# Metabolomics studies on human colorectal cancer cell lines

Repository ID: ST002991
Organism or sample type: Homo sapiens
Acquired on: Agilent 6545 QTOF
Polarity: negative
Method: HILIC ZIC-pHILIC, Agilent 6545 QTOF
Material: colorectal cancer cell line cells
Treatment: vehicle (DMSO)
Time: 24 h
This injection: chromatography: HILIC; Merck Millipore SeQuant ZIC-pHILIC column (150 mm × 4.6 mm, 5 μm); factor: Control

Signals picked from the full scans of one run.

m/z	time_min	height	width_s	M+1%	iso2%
192.927	24.29	9.3e3	66	-	-
273.902	24.29	9.1e3	43	-	-
114.934	24.29	8.5e3	47	-	-
352.862	24.30	4.0e3	5	-	-
114.947	24.30	3.9e3	57	-	-
78.978	24.30	3.1e3	63	-	-
418.099	24.30	3.0e3	14	-	-
174.901	24.30	2.8e3	55	-	-
275.882	24.30	2.5e3	18	-	-
197.908	24.31	3.0e3	30	-	-
1037.930	24.33	4.5e3	72	-	-
270.908	24.33	2.9e3	37	-	-
351.882	24.34	2.3e3	6	-	-
435.106	24.37	3.1e3	5	-	-
310.905	24.41	4.6e3	13	-	-
326.035	24.43	3.5e3	8	-	-
352.859	24.44	3.3e3	16	-	-
233.943	24.46	2.6e3	16	-	-
336.919	24.52	2.2e3	14	-	-
435.105	24.53	4.9e3	6	-	-
234.924	24.55	2.9e3	13	-	-
112.937	24.59	5.3e3	16	-	-
178.904	24.59	2.8e3	19	-	-
257.924	24.59	2.4e3	15	-	-
189.033	24.60	3.8e3	21	-	-
210.970	24.61	2.5e3	8	-	-
225.004	24.62	2.4e3	34	-	-
416.111	24.62	2.1e3	5	-	-
163.988	24.63	2.4e3	20	-	-
238.127	24.63	2.2e3	36	-	-
96.989	24.64	4.2e3	6	-	-
118.931	24.64	3.0e3	20	-	-
235.007	24.65	2.7e3	81	-	-
274.893	24.66	7.6e3	204	-	-
112.950	24.66	3.2e3	14	-	-
373.083	24.68	3.4e3	20	-	-
198.970	24.69	6.7e3	16	-	-
352.866	24.69	2.2e3	11	-	-
326.031	24.70	4.5e3	49	-	-
156.960	24.70	2.2e3	16	-	-
